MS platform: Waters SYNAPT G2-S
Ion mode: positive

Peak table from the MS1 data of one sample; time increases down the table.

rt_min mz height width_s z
11.19 227.109 2.6e2 32 -
11.21 552.255 3.2e2 29 -
11.21 472.181 3.1e2 18 -
11.21 332.881 3.0e2 20 -
11.21 252.106 2.5e2 39 -
11.21 190.141 2.3e2 10 -
11.22 324.179 4.1e2 11 -
11.22 681.565 3.3e2 24 -
11.22 411.099 3.0e2 7 -
11.22 793.665 2.8e2 23 -
11.24 638.294 6.0e2 5 -
11.24 150.110 5.5e2 26 -
11.24 764.636 5.4e2 12 -
11.24 815.318 4.5e2 18 -
11.24 304.058 3.9e2 22 -
11.24 343.290 3.7e2 6 -
11.24 778.642 3.2e2 28 -
11.24 344.109 2.7e2 17 -
11.26 487.502 6.0e2 15 -
11.26 152.055 4.8e2 11 -
11.26 137.062 4.1e2 9 -
11.26 488.153 3.2e2 18 -
11.26 644.486 2.8e2 13 -
11.26 429.083 2.8e2 13 -
11.26 146.079 2.7e2 20 -
11.26 763.216 2.7e2 6 -
11.26 312.150 2.5e2 23 -
11.26 317.084 2.5e2 17 -
11.26 403.114 2.4e2 30 -
11.26 429.235 2.4e2 12 -
11.27 237.149 4.7e2 11 -
11.27 666.580 4.2e2 13 -
11.27 331.056 3.5e2 29 -
11.27 374.336 3.4e2 40 -
11.27 299.143 3.0e2 17 -
11.27 104.069 2.7e2 24 -
11.27 226.140 2.6e2 11 -
11.29 473.130 3.0e2 16 -
11.29 403.096 2.9e2 23 -
11.29 328.352 2.6e2 10 -
11.29 138.053 2.2e2 8 -
11.32 688.194 4.6e2 13 -
11.32 414.167 3.7e2 8 -
11.32 341.013 2.4e2 44 -
11.34 319.128 2.5e2 17 -
11.34 212.089 2.4e2 46 -
11.34 335.336 2.3e2 23 -
11.37 322.164 2.2e2 12 -
11.37 224.125 2.2e2 12 -
11.39 460.472 2.7e2 6 -
11.39 253.116 2.6e2 13 -
11.39 173.078 2.4e2 17 -
11.39 312.358 2.3e2 8 -
11.41 704.892 3.5e2 4 -
11.41 415.030 3.0e2 25 -
11.42 687.204 3.4e2 8 -
11.42 144.100 2.8e2 20 -
11.44 212.234 3.8e2 29 -
11.47 278.100 2.4e2 13 -
11.47 280.091 2.3e2 19 -
11.49 600.458 2.5e2 31 -
11.51 449.195 3.3e2 10 -
11.51 156.064 2.7e2 37 -
11.51 473.125 2.6e2 10 -
11.53 681.567 3.7e2 70 1
11.53 316.079 2.8e2 11 -
11.54 230.245 5.4e2 10 -
11.54 285.331 3.5e2 36 -
11.54 614.473 3.0e2 19 -
11.56 526.424 4.2e2 26 -
11.56 762.218 3.7e2 12 -
11.59 738.615 5.3e2 24 -
11.59 439.166 4.0e2 33 -
11.59 692.590 3.5e2 31 1
11.59 255.130 3.4e2 22 -
11.59 335.337 3.0e2 24 -
11.59 570.448 2.5e2 47 -
11.59 528.504 2.5e2 24 -
11.59 373.138 2.5e2 13 -
11.61 331.056 6.0e2 19 -
11.61 659.226 5.9e2 14 -
11.61 687.179 5.3e2 12 -
11.61 305.040 4.8e2 20 -
11.61 158.949 4.8e2 14 -
11.61 403.095 4.3e2 10 -
11.61 488.153 3.9e2 22 -
11.61 574.192 2.9e2 5 -
11.61 707.581 2.9e2 8 -
11.61 318.072 2.9e2 5 -
11.61 417.104 2.6e2 6 -
11.62 473.128 5.5e2 6 -
11.62 287.088 3.7e2 38 -
11.62 431.157 3.1e2 16 -
11.62 116.069 2.7e2 25 -
11.62 801.229 2.5e2 9 -
11.62 706.323 2.5e2 9 -
11.62 419.118 2.3e2 17 -
11.64 170.126 3.8e2 18 -
11.64 324.142 3.4e2 10 -
11.64 346.069 3.0e2 16 -
